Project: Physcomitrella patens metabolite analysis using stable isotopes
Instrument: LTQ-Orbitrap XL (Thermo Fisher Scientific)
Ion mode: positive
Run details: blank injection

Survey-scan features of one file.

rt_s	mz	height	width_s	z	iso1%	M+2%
281	181.988	1.1e4	10	-	-	-
281	140.962	1.0e4	16	-	-	-
281	186.981	9.6e3	23	-	-	-
281	151.035	8.2e3	16	-	-	-
281	143.997	7.3e3	16	-	-	-
281	184.003	6.5e3	16	-	-	-
281	112.018	5.3e3	26	-	-	-
281	143.959	3.8e3	13	-	-	-
283	268.061	1.4e4	186	-	-	-
283	151.950	9.3e3	13	-	-	-
283	192.976	8.5e3	13	-	-	-
283	194.975	6.4e3	10	-	-	-
283	153.949	6.1e3	10	-	-	-
283	142.976	3.6e3	36	-	-	-
286	255.030	4.2e3	170	-	-	-
288	181.011	7.5e3	155	-	-	-
288	232.975	3.8e3	60	-	-	-
291	190.995	5.4e3	73	-	-	-
291	167.107	3.6e3	39	-	-	-
294	209.194	4.4e3	167	-	-	-
294	114.136	3.4e3	104	-	-	-
296	232.022	6.9e3	284	-	-	-
299	218.175	3.4e3	248	-	-	-
299	251.050	3.3e3	160	-	-	-
304	239.175	3.8e3	221	-	-	-
304	196.038	3.5e3	243	-	-	-
307	133.097	6.7e3	8	-	-	-
307	147.113	4.7e3	10	-	-	-
307	232.976	4.0e3	37	-	-	-
309	141.962	3.8e3	26	-	-	-
309	182.989	3.4e3	29	-	-	-
312	283.983	3.3e3	44	-	-	-
317	413.266	9.3e3	11	-	-	-
317	156.077	6.3e3	11	-	-	-
320	182.981	3.4e3	79	-	-	-
322	178.028	1.1e4	238	-	-	-
328	578.236	3.2e3	21	-	-	-
330	195.993	1.1e4	29	-	-	-
330	187.097	4.9e3	390	-	-	-
338	189.958	3.1e3	76	-	-	-
341	106.050	8.5e3	10	-	-	-
341	741.195	3.1e3	143	-	-	-
341	280.004	3.0e3	150	-	-	-
343	260.975	1.1e4	241	-	-	-
343	234.977	1.0e4	281	-	-	-
343	237.977	1.0e4	147	-	-	-
343	163.940	9.2e3	220	-	-	-
343	135.945	6.3e3	204	-	-	-
343	204.985	5.8e3	87	-	-	-
343	164.948	3.4e3	113	-	-	-
343	297.015	3.0e3	142	-	-	-
346	233.980	1.4e4	277	-	-	-
346	217.957	5.1e3	290	-	-	-
346	134.045	4.3e3	10	-	-	-
346	578.265	3.2e3	39	-	-	-
349	195.993	1.1e4	32	-	-	-
349	131.930	3.7e3	39	-	-	-
351	172.956	7.5e3	18	-	-	-
351	235.153	4.0e3	11	-	-	-
351	232.986	3.9e3	60	-	-	-
354	242.139	3.4e3	130	-	-	-
362	194.941	4.0e3	131	-	-	-
364	206.022	2.9e3	147	-	-	-
370	141.961	3.7e3	34	-	-	-
372	370.226	9.0e3	18	-	-	-
372	478.279	5.8e3	16	-	-	-
372	802.440	5.4e3	21	-	-	-
372	586.333	3.6e3	11	-	-	-
375	195.993	1.1e4	11	-	-	-
378	141.955	3.2e3	72	-	-	-
383	578.546	3.2e3	42	-	-	-
385	237.019	6.9e3	155	-	-	-
388	136.953	7.4e3	142	-	-	-
391	360.150	1.1e4	11	-	-	-
391	578.532	3.0e3	19	-	-	-
396	146.938	7.5e3	141	-	-	-
396	265.972	7.3e3	206	-	-	-
399	255.988	4.4e3	124	-	-	-
399	223.169	3.3e3	305	-	-	-
401	195.993	1.1e4	37	-	-	-
404	190.071	3.8e3	110	-	-	-
407	245.045	8.1e3	157	-	-	-
409	219.949	9.7e3	186	-	-	-
412	102.128	9.5e3	13	-	-	-
412	190.995	5.0e3	112	-	-	-
412	213.185	3.7e3	447	-	-	-
412	278.233	3.0e3	56	-	-	-
414	193.989	1.1e4	23	-	-	-
414	464.374	9.8e3	331	-	-	-
414	205.086	7.2e3	565	-	-	-
414	269.045	6.8e3	33	-	-	-
414	182.981	5.0e3	98	-	-	-
414	201.008	4.8e3	17	-	-	-
414	237.959	3.9e3	42	-	-	-
414	578.418	3.8e3	26	-	-	-
414	183.138	3.7e3	129	-	-	-
414	227.164	3.0e3	41	-	-	-
417	265.006	1.1e4	25	-	-	-
417	178.964	1.0e4	25	-	-	-
417	171.992	9.3e3	20	-	-	-
417	280.162	8.5e3	517	-	-	-
417	158.154	8.2e3	56	-	-	-
417	211.096	8.0e3	56	-	-	-
417	198.389	6.3e3	10	-	-	-
417	578.454	5.4e3	25	-	-	-
417	218.982	5.3e3	23	-	-	-
417	185.117	5.0e3	478	-	-	-
417	578.365	4.4e3	30	-	-	-
417	306.999	3.8e3	201	-	-	-
417	347.298	3.8e3	48	-	-	-
417	239.201	3.4e3	69	-	-	-
417	267.196	3.1e3	56	-	-	-
419	391.151	1.2e4	25	-	-	-
419	197.081	1.2e4	33	-	-	-
419	164.030	1.2e4	40	-	-	-
419	173.978	6.8e3	28	-	-	-
419	217.162	6.2e3	591	-	-	-
419	205.003	6.0e3	25	-	-	-
419	318.907	5.5e3	22	-	-	-
419	328.093	5.2e3	15	-	-	-
419	419.182	4.3e3	20	-	-	-
419	357.071	3.9e3	427	-	-	-
419	161.469	3.6e3	116	-	-	-
419	578.539	3.6e3	38	-	-	-
419	184.112	3.3e3	361	-	-	-
419	437.175	3.3e3	15	-	-	-
419	283.017	3.2e3	15	-	-	-
422	190.988	1.2e4	22	-	-	-
422	164.984	1.1e4	45	-	-	-
422	181.029	6.2e3	30	-	-	-
422	300.087	5.0e3	33	-	-	-
422	311.030	4.4e3	17	-	-	-
422	393.291	4.2e3	213	-	-	-
422	578.513	4.2e3	43	-	-	-
422	126.971	3.5e3	48	-	-	-
422	183.982	3.3e3	98	-	-	-
422	255.196	3.2e3	376	-	-	-
422	303.884	3.0e3	23	-	-	-
424	128.951	1.4e4	30	-	-	-
424	269.248	7.2e3	894	-	-	-
424	331.321	6.7e3	85	-	-	-
424	142.966	6.7e3	25	-	-	-
424	163.042	4.7e3	30	-	-	-
424	223.021	4.6e3	20	-	-	-
424	191.983	3.9e3	48	-	-	-
424	346.093	3.3e3	30	-	-	-
424	578.523	3.3e3	51	-	-	-
424	233.175	3.1e3	485	-	-	-
424	472.677	3.0e3	153	-	-	-
424	226.159	3.0e3	122	-	-	-
427	255.066	1.1e4	43	-	-	-
427	312.013	8.1e3	1058	-	-	-
427	198.391	6.9e3	51	-	-	-
427	241.216	6.8e3	195	-	-	-
427	365.152	4.9e3	28	-	-	-
427	231.159	3.8e3	74	-	-	-
427	215.007	3.6e3	17	-	-	-
427	188.635	3.6e3	166	-	-	-
427	253.216	3.5e3	92	-	-	-
427	578.499	3.4e3	40	-	-	-
427	327.008	3.3e3	61	-	-	-
427	275.073	3.3e3	30	-	-	-
427	197.683	3.3e3	61	-	-	-
427	224.012	3.3e3	30	-	-	-
427	188.639	3.1e3	145	-	-	-
427	578.648	3.1e3	15	-	-	-
429	151.035	7.4e3	35	-	-	-
429	214.988	7.2e3	22	-	-	-
429	182.988	6.9e3	15	-	-	-
429	182.982	6.4e3	17	-	-	-
429	141.956	6.3e3	25	-	-	-
429	325.220	6.3e3	481	-	-	-
429	271.227	5.8e3	491	-	-	-
429	155.029	4.6e3	40	-	-	-
429	419.316	4.1e3	111	-	-	-
429	172.980	3.9e3	20	-	-	-
429	578.598	3.5e3	38	-	-	-
429	314.010	3.5e3	108	-	-	-
429	188.641	3.3e3	77	-	-	-
429	578.472	3.1e3	22	-	-	-
429	101.096	3.1e3	66	-	-	-
429	188.627	3.0e3	759	-	-	-
429	123.003	2.9e3	28	-	-	-
432	168.983	9.2e3	50	-	-	-
432	141.952	4.8e3	33	-	-	-
432	364.324	4.3e3	66	-	-	-
432	197.154	3.5e3	465	-	-	-
432	238.165	3.3e3	74	-	-	-
432	303.289	3.2e3	103	-	-	-
434	192.043	7.6e3	43	-	-	-
434	316.285	3.2e3	393	-	-	-
437	127.979	6.6e3	53	-	-	-
437	198.386	5.0e3	30	-	-	-
437	244.238	4.8e3	56	-	-	-
437	328.915	3.4e3	84	-	-	-
437	183.043	3.3e3	38	-	-	-
437	334.332	3.0e3	77	-	-	-
437	218.139	3.0e3	115	-	-	-
437	140.951	2.9e3	58	-	-	-
439	210.968	7.1e3	295	-	-	-
439	204.123	4.9e3	527	-	-	-
439	209.042	4.6e3	43	-	-	-
439	243.047	3.6e3	59	-	-	-
439	578.396	3.3e3	20	-	-	-
442	370.226	8.6e3	59	-	-	-
442	478.279	7.4e3	38	-	-	-
442	210.009	5.0e3	43	-	-	-
442	190.975	4.4e3	31	-	-	-
442	274.076	4.2e3	43	-	-	-
442	110.522	3.6e3	44	-	-	-
442	294.206	3.3e3	69	-	-	-
442	171.152	3.3e3	18	-	-	-
442	201.976	3.0e3	182	-	-	-
444	388.342	7.9e3	908	-	-	-
444	586.333	5.6e3	33	-	-	-
444	182.150	3.6e3	56	-	-	-
444	143.070	3.2e3	23	-	-	-
444	242.054	3.0e3	41	-	-	-
447	223.040	9.1e3	48	-	-	-
447	208.058	5.7e3	38	-	-	-
447	190.047	5.3e3	33	-	-	-
450	210.054	6.1e3	51	-	-	-
450	802.440	5.1e3	36	-	-	-
450	191.962	4.2e3	90	-	-	-
452	393.220	4.9e3	51	-	-	-
452	237.987	3.2e3	13	-	-	-
452	286.238	3.2e3	87	-	-	-
452	169.027	3.0e3	23	-	-	-
455	167.032	6.1e3	36	-	-	-
455	123.080	3.2e3	377	-	-	-
457	219.001	1.2e4	31	-	-	-
457	242.050	5.0e3	58	-	-	-
457	286.274	3.9e3	338	-	-	-
457	155.122	3.0e3	28	-	-	-
460	270.004	1.3e4	46	-	-	-
462	205.969	1.1e4	39	-	-	-
462	158.949	1.0e4	75	-	-	-
462	160.964	8.8e3	499	-	-	-
462	194.042	5.4e3	49	-	-	-
462	297.015	5.2e3	44	-	-	-
462	201.008	4.6e3	18	-	-	-
462	236.939	4.0e3	126	-	-	-
462	578.345	3.5e3	36	-	-	-
465	275.025	3.3e3	63	-	-	-
465	308.900	3.0e3	416	-	-	-
467	204.985	8.0e3	21	-	-	-
467	280.004	5.0e3	47	-	-	-
470	176.032	1.1e4	138	-	-	-
470	149.961	5.5e3	36	-	-	-
470	277.009	3.1e3	60	-	-	-
473	261.009	6.6e3	39	-	-	-
473	130.008	3.5e3	104	-	-	-
475	443.215	3.3e3	155	-	-	-
478	141.956	6.1e3	49	-	-	-
478	232.985	4.0e3	39	-	-	-
481	355.074	4.8e3	472	-	-	-
488	227.983	1.3e4	126	-	-	-
488	199.988	1.1e4	131	-	-	-
488	304.892	6.4e3	110	-	-	-
488	141.963	3.0e3	34	-	-	-
491	187.960	3.6e3	113	-	-	-
494	255.196	3.1e3	52	-	-	-
496	198.394	4.8e3	29	-	-	-
499	267.268	3.3e3	434	-	-	-
502	232.974	3.8e3	105	-	-	-
507	193.989	5.6e3	401	-	-	-
509	204.967	6.3e3	131	-	-	-
515	199.029	3.9e3	123	-	-	-
520	152.016	5.4e3	410	-	-	-
522	281.248	3.8e3	326	-	-	-
536	100.076	4.7e3	13	-	-	-
536	195.090	4.0e3	24	-	-	-
538	152.128	5.8e3	16	-	-	-
538	182.981	4.2e3	45	-	-	-
538	244.191	3.7e3	53	-	-	-
538	577.985	3.3e3	21	-	-	-
538	182.989	3.2e3	26	-	-	-
541	196.038	4.1e3	168	-	-	-
541	578.055	3.0e3	40	-	-	-
544	198.393	4.5e3	50	-	-	-
567	578.097	3.1e3	58	-	-	-
578	175.036	4.6e3	473	-	-	-
578	125.096	3.8e3	329	-	-	-
580	187.133	3.3e3	590	-	-	-
583	246.993	4.8e3	250	-	-	-
588	119.082	4.0e3	37	-	-	-
588	198.395	4.0e3	50	-	-	-
588	121.072	3.8e3	108	-	-	-
591	300.290	6.4e3	611	-	-	-
594	154.131	5.3e3	194	-	-	-
594	114.136	3.7e3	155	-	-	-
594	578.151	3.0e3	42	-	-	-
596	157.159	1.0e4	294	-	-	-
596	173.117	6.6e3	289	-	-	-
596	141.127	5.3e3	155	-	-	-
596	151.075	2.9e3	92	-	-	-
596	578.236	2.9e3	68	-	-	-
599	255.988	8.0e3	89	-	-	-
599	151.112	5.8e3	275	-	-	-
599	123.117	3.0e3	331	-	-	-
601	137.133	1.2e4	640	1	17	-
604	142.959	8.4e3	499	-	-	-
604	141.956	6.0e3	32	-	-	-
604	131.070	4.2e3	92	-	-	-
604	180.074	3.2e3	87	-	-	-
607	139.112	1.2e4	523	-	-	-
607	134.987	1.0e4	58	-	-	-
607	199.169	6.0e3	137	-	-	-
607	190.144	4.0e3	58	-	-	-
607	196.097	3.5e3	81	-	-	-
607	204.159	3.5e3	89	-	-	-
607	152.997	3.2e3	50	-	-	-
609	143.107	1.1e4	868	-	-	-
609	245.045	1.0e4	315	-	-	-
609	101.060	9.9e3	160	-	-	-
609	145.122	7.2e3	299	-	-	-
609	159.102	5.1e3	155	-	-	-
609	237.959	5.0e3	173	-	-	-
609	143.959	3.9e3	50	-	-	-
609	133.122	3.6e3	68	-	-	-
609	116.947	3.2e3	58	-	-	-
612	181.011	9.8e3	121	-	-	-
612	135.945	7.9e3	66	-	-	-
612	138.507	7.3e3	131	-	-	-
612	111.117	6.7e3	286	-	-	-
612	145.930	6.7e3	68	-	-	-
612	115.112	6.2e3	68	-	-	-
612	194.941	5.4e3	110	-	-	-
612	185.154	4.7e3	261	-	-	-
612	173.154	4.4e3	79	-	-	-
612	109.101	4.3e3	142	-	-	-
612	228.034	3.4e3	223	-	-	-
612	135.117	3.3e3	39	-	-	-
615	155.107	1.1e4	276	-	-	-
615	127.112	1.1e4	234	-	-	-
615	192.979	1.0e4	100	-	-	-
615	219.031	8.6e3	139	-	-	-
615	328.321	6.3e3	591	-	-	-
615	137.107	5.1e3	26	-	-	-
615	277.180	4.3e3	255	-	-	-
615	207.969	3.2e3	116	-	-	-
617	157.122	6.8e3	666	-	-	-
617	198.396	4.3e3	66	-	-	-
617	283.983	4.0e3	197	-	-	-
617	578.368	3.7e3	32	-	-	-
617	578.265	3.3e3	37	-	-	-
617	256.235	3.0e3	221	-	-	-
617	578.244	2.9e3	16	-	-	-
620	303.001	3.3e3	271	-	-	-
622	578.191	3.0e3	39	-	-	-
628	252.011	3.6e3	260	-	-	-
636	232.985	3.0e3	50	-	-	-
638	209.024	1.2e4	398	-	-	-
638	310.016	9.1e3	1053	-	-	-
638	578.276	3.1e3	66	-	-	-
643	163.123	3.5e3	32	-	-	-
646	194.118	3.5e3	92	-	-	-
649	155.143	9.8e3	879	-	-	-
659	151.042	3.6e3	288	-	-	-
659	102.034	3.6e3	79	-	-	-
662	578.227	3.5e3	26	-	-	-
664	265.972	1.2e4	390	-	-	-
664	578.262	4.1e3	21	-	-	-
670	321.012	1.1e4	320	-	-	-
670	130.050	5.4e3	13	-	-	-
672	167.055	1.3e4	296	-	-	-
672	150.044	5.4e3	68	-	-	-
672	578.401	3.3e3	37	-	-	-
680	190.995	5.0e3	270	-	-	-
680	578.370	3.3e3	31	-	-	-
688	578.465	3.2e3	18	-	-	-
691	232.976	4.6e3	60	-	-	-
691	141.962	3.6e3	21	-	-	-
691	215.164	3.3e3	376	-	-	-
701	149.023	8.7e3	819	-	-	-
701	244.238	3.2e3	251	-	-	-
704	209.006	3.0e3	338	-	-	-
706	127.075	3.1e3	551	-	-	-
706	155.162	2.9e3	281	-	-	-
709	578.137	3.8e3	21	-	-	-
714	141.961	5.4e3	21	-	-	-
714	182.982	4.0e3	55	-	-	-
717	195.091	3.3e3	18	-	-	-
727	284.267	3.9e3	270	-	-	-
733	255.030	5.7e3	354	-	-	-
733	198.395	4.2e3	100	-	-	-
741	163.042	7.3e3	39	-	-	-
748	198.396	4.7e3	65	-	-	-
751	132.102	7.8e3	16	-	-	-
756	304.892	6.0e3	275	-	-	-
759	237.019	9.6e3	412	-	-	-
759	182.081	5.5e3	16	-	-	-
759	251.986	4.2e3	212	-	-	-
759	249.970	4.1e3	115	-	-	-
759	232.987	3.1e3	58	-	-	-
762	217.957	5.8e3	267	-	-	-
762	276.970	3.5e3	97	-	-	-
764	260.975	1.3e4	388	-	-	-
764	236.939	3.0e3	128	-	-	-
767	178.028	1.1e4	327	-	-	-
